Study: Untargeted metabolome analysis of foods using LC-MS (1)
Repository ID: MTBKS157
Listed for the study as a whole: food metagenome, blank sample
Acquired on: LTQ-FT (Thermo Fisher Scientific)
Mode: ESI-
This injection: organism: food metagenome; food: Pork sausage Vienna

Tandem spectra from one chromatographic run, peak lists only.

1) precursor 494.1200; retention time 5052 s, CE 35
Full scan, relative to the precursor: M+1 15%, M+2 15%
++++ [50-100%]: 456.235 458.288. +++ [20-50%]: 455.328 457.224.

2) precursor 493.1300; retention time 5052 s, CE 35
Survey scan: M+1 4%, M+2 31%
++++ [50-100%]: 455.231 456.282 457.243. +++ [20-50%]: 454.243. ++ [5-20%]: 458.260.

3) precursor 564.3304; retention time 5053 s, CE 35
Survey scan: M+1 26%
++++ [50-100%]: 504.341.

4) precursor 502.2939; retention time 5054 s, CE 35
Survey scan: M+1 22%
++++ [50-100%]: 305.251.

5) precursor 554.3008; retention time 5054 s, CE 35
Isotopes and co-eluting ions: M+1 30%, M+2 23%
++++ [50-100%]: 504.418. ++ [5-20%]: 493.465 494.555. + [0-5%]: 517.953.

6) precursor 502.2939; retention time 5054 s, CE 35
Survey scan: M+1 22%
++++ [50-100%]: 279.261. +++ [20-50%]: 306.288 468.198. ++ [5-20%]: 305.298 307.287. + [0-5%]: 277.203.

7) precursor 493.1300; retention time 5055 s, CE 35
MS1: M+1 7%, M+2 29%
++++ [50-100%]: 456.242 457.244. +++ [20-50%]: 454.208 455.255.

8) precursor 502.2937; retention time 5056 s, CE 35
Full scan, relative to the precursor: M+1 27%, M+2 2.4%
++++ [50-100%]: 305.251.

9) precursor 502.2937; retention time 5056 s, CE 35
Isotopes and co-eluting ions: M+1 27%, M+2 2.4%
++++ [50-100%]: 305.230. +++ [20-50%]: 306.280. + [0-5%]: 468.230.

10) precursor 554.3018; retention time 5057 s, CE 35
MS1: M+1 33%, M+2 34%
++++ [50-100%]: 504.308. ++ [5-20%]: 493.354 494.426.

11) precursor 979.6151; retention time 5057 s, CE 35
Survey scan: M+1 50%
++++ [50-100%]: 460.317.

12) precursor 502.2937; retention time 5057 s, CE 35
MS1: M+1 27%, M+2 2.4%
++++ [50-100%]: 279.313. +++ [20-50%]: 306.287. ++ [5-20%]: 305.271 307.307 468.158.

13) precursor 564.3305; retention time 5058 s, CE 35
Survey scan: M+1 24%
++++ [50-100%]: 504.368. +++ [20-50%]: 505.343.

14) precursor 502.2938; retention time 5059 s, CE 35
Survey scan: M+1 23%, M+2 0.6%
++++ [50-100%]: 305.290. +++ [20-50%]: 306.278.

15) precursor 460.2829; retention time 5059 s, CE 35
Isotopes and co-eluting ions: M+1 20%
++++ [50-100%]: 401.316. +++ [20-50%]: 195.977 400.309. ++ [5-20%]: 140.006 197.067. + [0-5%]: 402.291 426.196.

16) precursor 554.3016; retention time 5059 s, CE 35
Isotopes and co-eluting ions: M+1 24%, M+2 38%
++++ [50-100%]: 504.341. ++ [5-20%]: 493.449. + [0-5%]: 494.524.

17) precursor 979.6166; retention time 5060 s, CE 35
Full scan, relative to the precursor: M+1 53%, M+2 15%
++++ [50-100%]: 460.375.

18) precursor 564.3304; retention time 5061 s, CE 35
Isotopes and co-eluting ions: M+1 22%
++++ [50-100%]: 504.327. ++ [5-20%]: 505.285.

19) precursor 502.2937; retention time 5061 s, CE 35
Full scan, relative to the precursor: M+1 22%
++++ [50-100%]: 305.300. +++ [20-50%]: 306.307.

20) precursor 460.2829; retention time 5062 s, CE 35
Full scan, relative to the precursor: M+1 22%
++++ [50-100%]: 401.354. +++ [20-50%]: 196.045 400.338. ++ [5-20%]: 140.032 197.004.

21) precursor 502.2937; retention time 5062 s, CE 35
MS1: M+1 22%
++++ [50-100%]: 279.265. +++ [20-50%]: 306.291. ++ [5-20%]: 305.281 307.374 468.184.

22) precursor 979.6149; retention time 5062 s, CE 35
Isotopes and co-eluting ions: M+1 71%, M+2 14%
++++ [50-100%]: 460.356.

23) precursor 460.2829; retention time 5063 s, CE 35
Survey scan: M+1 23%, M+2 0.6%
++++ [50-100%]: 196.045 399.308. ++ [5-20%]: 139.941.

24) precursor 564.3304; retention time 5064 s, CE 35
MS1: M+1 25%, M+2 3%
++++ [50-100%]: 504.343. ++ [5-20%]: 505.317.

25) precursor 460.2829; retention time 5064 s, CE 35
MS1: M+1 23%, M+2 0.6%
++++ [50-100%]: 401.319. +++ [20-50%]: 196.005 400.355. ++ [5-20%]: 197.061. + [0-5%]: 139.998.

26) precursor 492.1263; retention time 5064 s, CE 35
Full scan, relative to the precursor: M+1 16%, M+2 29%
++++ [50-100%]: 456.261 457.257. +++ [20-50%]: 454.267 455.235.

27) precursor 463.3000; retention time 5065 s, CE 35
++++ [50-100%]: 401.347 402.323. + [0-5%]: 419.331.

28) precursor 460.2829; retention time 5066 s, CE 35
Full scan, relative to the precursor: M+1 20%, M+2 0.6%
++++ [50-100%]: 196.069 399.299. ++ [5-20%]: 140.005. + [0-5%]: 155.054 263.196.

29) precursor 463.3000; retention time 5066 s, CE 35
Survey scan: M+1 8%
++++ [50-100%]: 401.317 402.313. + [0-5%]: 139.997 427.297.

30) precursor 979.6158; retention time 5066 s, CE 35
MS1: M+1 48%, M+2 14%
++++ [50-100%]: 460.394. +++ [20-50%]: 461.406. + [0-5%]: 934.348.

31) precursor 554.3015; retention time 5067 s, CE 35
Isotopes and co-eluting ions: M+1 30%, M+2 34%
++++ [50-100%]: 504.376 505.319.

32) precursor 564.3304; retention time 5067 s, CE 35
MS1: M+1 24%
++++ [50-100%]: 505.318 506.319. ++ [5-20%]: 504.508.

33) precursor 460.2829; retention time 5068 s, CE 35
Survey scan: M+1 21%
++++ [50-100%]: 196.084 399.323. ++ [5-20%]: 139.944. + [0-5%]: 263.302.

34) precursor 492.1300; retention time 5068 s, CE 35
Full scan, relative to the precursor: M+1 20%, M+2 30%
++++ [50-100%]: 454.218 456.236. +++ [20-50%]: 455.373.

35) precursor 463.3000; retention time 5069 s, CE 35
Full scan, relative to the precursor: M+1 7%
++++ [50-100%]: 401.321. +++ [20-50%]: 402.333. + [0-5%]: 419.359.

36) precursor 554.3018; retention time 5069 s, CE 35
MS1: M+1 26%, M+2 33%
++++ [50-100%]: 504.359. +++ [20-50%]: 505.333. ++ [5-20%]: 506.418. + [0-5%]: 537.375.

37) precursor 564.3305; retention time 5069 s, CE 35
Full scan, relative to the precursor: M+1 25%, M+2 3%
++++ [50-100%]: 505.183 506.329.

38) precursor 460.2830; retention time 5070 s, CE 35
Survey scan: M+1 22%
++++ [50-100%]: 195.989 399.292. ++ [5-20%]: 139.992 400.230 401.370. + [0-5%]: 155.113 197.078 263.234.

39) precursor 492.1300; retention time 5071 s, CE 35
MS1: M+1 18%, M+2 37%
++++ [50-100%]: 454.233 456.229. +++ [20-50%]: 455.410.

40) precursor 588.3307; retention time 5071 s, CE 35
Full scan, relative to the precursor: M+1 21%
++++ [50-100%]: 528.375. ++ [5-20%]: 552.328. + [0-5%]: 502.504.

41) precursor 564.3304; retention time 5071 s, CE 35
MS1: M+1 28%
++++ [50-100%]: 505.343 506.299. ++ [5-20%]: 504.335.

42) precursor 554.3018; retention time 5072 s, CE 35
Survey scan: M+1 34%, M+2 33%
++++ [50-100%]: 504.301. +++ [20-50%]: 505.275. ++ [5-20%]: 506.356.

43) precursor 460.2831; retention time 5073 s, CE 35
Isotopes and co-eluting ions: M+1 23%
++++ [50-100%]: 195.999 399.286. +++ [20-50%]: 400.310. ++ [5-20%]: 139.960 263.232 401.380. + [0-5%]: 197.085.

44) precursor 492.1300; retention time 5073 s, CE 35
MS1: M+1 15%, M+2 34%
++++ [50-100%]: 456.312. +++ [20-50%]: 454.207 455.303.

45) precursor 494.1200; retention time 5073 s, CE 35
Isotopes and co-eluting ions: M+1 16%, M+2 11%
++++ [50-100%]: 456.263 458.174. ++ [5-20%]: 455.248 457.268.

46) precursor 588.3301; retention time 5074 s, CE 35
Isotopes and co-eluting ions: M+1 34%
++++ [50-100%]: 528.290.

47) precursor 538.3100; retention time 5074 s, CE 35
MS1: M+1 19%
++++ [50-100%]: 478.331. ++ [5-20%]: 502.192. + [0-5%]: 500.013.

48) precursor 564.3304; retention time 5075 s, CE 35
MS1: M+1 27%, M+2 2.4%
++++ [50-100%]: 504.345.

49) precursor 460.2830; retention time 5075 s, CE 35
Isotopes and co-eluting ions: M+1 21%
++++ [50-100%]: 195.993 399.302. +++ [20-50%]: 400.333 401.419. ++ [5-20%]: 139.954 197.019 263.328.

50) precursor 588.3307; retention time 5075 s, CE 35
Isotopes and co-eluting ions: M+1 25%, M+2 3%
++++ [50-100%]: 528.265.

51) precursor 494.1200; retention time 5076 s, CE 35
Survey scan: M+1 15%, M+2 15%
++++ [50-100%]: 456.257 458.185. +++ [20-50%]: 457.236. ++ [5-20%]: 455.230.

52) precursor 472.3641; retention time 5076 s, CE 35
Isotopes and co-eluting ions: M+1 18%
++++ [50-100%]: 436.250. +++ [20-50%]: 434.253 437.227 457.433. ++ [5-20%]: 219.913 373.092 429.272 435.182 454.208 455.180 458.384. + [0-5%]: 408.799 413.356 430.117.

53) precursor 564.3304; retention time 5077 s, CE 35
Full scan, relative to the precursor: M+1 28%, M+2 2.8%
++++ [50-100%]: 504.301.

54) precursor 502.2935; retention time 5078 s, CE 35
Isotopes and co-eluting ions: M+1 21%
++++ [50-100%]: 305.295.

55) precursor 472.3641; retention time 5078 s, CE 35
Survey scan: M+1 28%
++++ [50-100%]: 436.209. +++ [20-50%]: 283.286 434.176 458.221. ++ [5-20%]: 246.979 275.078 407.245 426.323 428.211 435.357 437.208 441.534 454.166 457.348.

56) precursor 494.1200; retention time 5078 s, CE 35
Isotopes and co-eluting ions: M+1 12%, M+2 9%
++++ [50-100%]: 456.272 458.241. +++ [20-50%]: 457.406. ++ [5-20%]: 455.336.

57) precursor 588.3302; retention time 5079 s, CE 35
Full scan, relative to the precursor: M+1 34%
++++ [50-100%]: 528.311 529.306.

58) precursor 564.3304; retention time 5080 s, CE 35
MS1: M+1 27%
++++ [50-100%]: 504.302.

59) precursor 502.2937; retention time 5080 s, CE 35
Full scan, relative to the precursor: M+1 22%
++++ [50-100%]: 305.308.

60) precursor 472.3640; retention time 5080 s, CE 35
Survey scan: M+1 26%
++++ [50-100%]: 436.323. +++ [20-50%]: 434.287 437.375 457.166 458.208. ++ [5-20%]: 167.142 340.334 387.265 415.757 426.362 428.392 435.207 454.246 454.893.

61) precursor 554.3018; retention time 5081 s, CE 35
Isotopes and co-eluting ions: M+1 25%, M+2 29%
++++ [50-100%]: 504.328. ++ [5-20%]: 493.546 494.458.

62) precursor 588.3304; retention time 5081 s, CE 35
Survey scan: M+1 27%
++++ [50-100%]: 528.327. +++ [20-50%]: 529.341.

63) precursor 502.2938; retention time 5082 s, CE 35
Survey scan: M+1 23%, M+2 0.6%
++++ [50-100%]: 305.283.

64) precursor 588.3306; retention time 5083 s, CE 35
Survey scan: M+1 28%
++++ [50-100%]: 528.268. +++ [20-50%]: 529.396.

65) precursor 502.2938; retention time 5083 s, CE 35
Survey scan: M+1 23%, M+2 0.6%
++++ [50-100%]: 305.286 306.285. ++ [5-20%]: 468.301.

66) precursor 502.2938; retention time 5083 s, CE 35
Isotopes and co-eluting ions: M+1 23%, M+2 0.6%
++++ [50-100%]: 279.252. ++ [5-20%]: 305.264 306.293 307.356 468.229.

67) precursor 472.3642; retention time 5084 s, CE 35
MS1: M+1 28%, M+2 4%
++++ [50-100%]: 435.153 437.309 455.282. +++ [20-50%]: 413.232 436.206 458.242. ++ [5-20%]: 219.109 271.288 284.223 383.164 394.409 399.278 456.307 459.247.

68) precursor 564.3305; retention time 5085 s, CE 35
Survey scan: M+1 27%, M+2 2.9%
++++ [50-100%]: 504.328. +++ [20-50%]: 505.310.

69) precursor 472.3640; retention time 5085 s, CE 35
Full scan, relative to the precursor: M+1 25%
++++ [50-100%]: 413.135 435.209 436.435 437.449 438.241 455.111 458.175 459.359. +++ [20-50%]: 223.104 227.153 399.076 402.325 405.789 429.316.

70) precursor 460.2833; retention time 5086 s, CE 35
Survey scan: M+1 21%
++++ [50-100%]: 401.310. ++ [5-20%]: 402.379 426.222.

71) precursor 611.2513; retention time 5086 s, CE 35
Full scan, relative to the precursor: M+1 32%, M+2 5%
++++ [50-100%]: 313.136. +++ [20-50%]: 281.211 325.162 593.385. ++ [5-20%]: 267.273 269.167 285.234 307.167 450.079 567.439 592.518. + [0-5%]: 253.946.

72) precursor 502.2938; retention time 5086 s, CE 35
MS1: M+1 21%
++++ [50-100%]: 279.249. ++ [5-20%]: 305.327 306.337 307.324 468.179.

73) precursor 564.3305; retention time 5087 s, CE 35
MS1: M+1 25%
++++ [50-100%]: 504.363. +++ [20-50%]: 505.324.

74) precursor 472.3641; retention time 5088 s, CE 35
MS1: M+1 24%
++++ [50-100%]: 435.234 436.216 437.199. +++ [20-50%]: 283.279 284.258 341.379 411.447 429.233 438.338 455.399. ++ [5-20%]: 409.459 425.682 458.381 459.164.

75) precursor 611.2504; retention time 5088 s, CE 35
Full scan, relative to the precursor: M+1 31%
++++ [50-100%]: 313.213. +++ [20-50%]: 281.171 285.185 325.106 593.356. ++ [5-20%]: 267.091 269.254 450.317 564.704 567.183. + [0-5%]: 539.419.

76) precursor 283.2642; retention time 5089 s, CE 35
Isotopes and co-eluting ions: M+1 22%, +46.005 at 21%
++++ [50-100%]: 265.177. +++ [20-50%]: 239.244. ++ [5-20%]: 221.186 240.226 241.193 246.870 267.058. + [0-5%]: 222.940 244.860 247.957.

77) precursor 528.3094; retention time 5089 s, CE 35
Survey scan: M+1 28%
++++ [50-100%]: 303.251. ++ [5-20%]: 259.206. + [0-5%]: 478.469.

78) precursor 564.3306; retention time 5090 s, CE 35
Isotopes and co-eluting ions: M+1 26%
++++ [50-100%]: 504.338. +++ [20-50%]: 505.347.

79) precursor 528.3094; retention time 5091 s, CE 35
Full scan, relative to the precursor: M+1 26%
++++ [50-100%]: 303.296. ++ [5-20%]: 259.316 478.333.

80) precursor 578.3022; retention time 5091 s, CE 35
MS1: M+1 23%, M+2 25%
++++ [50-100%]: 528.258.

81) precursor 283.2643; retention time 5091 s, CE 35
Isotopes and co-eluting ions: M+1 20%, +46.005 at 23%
++++ [50-100%]: 265.326. +++ [20-50%]: 239.183. ++ [5-20%]: 183.164 221.128 239.921 245.815 255.215 267.003 268.134.

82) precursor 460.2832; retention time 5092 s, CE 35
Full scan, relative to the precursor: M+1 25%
++++ [50-100%]: 196.000 399.325. ++ [5-20%]: 155.192 263.284 400.356 417.346 423.365 424.281.

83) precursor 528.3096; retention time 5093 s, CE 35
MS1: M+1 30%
++++ [50-100%]: 303.276. ++ [5-20%]: 330.314.

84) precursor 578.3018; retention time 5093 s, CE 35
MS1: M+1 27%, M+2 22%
++++ [50-100%]: 528.311.

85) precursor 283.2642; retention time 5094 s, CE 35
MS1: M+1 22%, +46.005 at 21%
++++ [50-100%]: 265.090. +++ [20-50%]: 239.288. ++ [5-20%]: 223.192 245.904 246.974 247.945. + [0-5%]: 244.862.

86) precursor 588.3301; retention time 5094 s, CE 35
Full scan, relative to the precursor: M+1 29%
++++ [50-100%]: 529.235. +++ [20-50%]: 530.340.

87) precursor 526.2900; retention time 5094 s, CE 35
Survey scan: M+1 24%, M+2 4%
++++ [50-100%]: 329.328. +++ [20-50%]: 285.263. ++ [5-20%]: 279.349 466.503. + [0-5%]: 196.113.

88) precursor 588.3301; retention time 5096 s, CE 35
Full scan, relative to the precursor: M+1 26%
++++ [50-100%]: 528.300.

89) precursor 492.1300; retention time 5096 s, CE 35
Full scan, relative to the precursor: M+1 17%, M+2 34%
++++ [50-100%]: 456.222. +++ [20-50%]: 454.223 455.244.

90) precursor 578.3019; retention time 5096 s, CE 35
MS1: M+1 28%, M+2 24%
++++ [50-100%]: 528.297.

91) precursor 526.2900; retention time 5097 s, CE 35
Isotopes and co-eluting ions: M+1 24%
++++ [50-100%]: 329.358. +++ [20-50%]: 285.300. ++ [5-20%]: 279.245 466.471. + [0-5%]: 231.187.
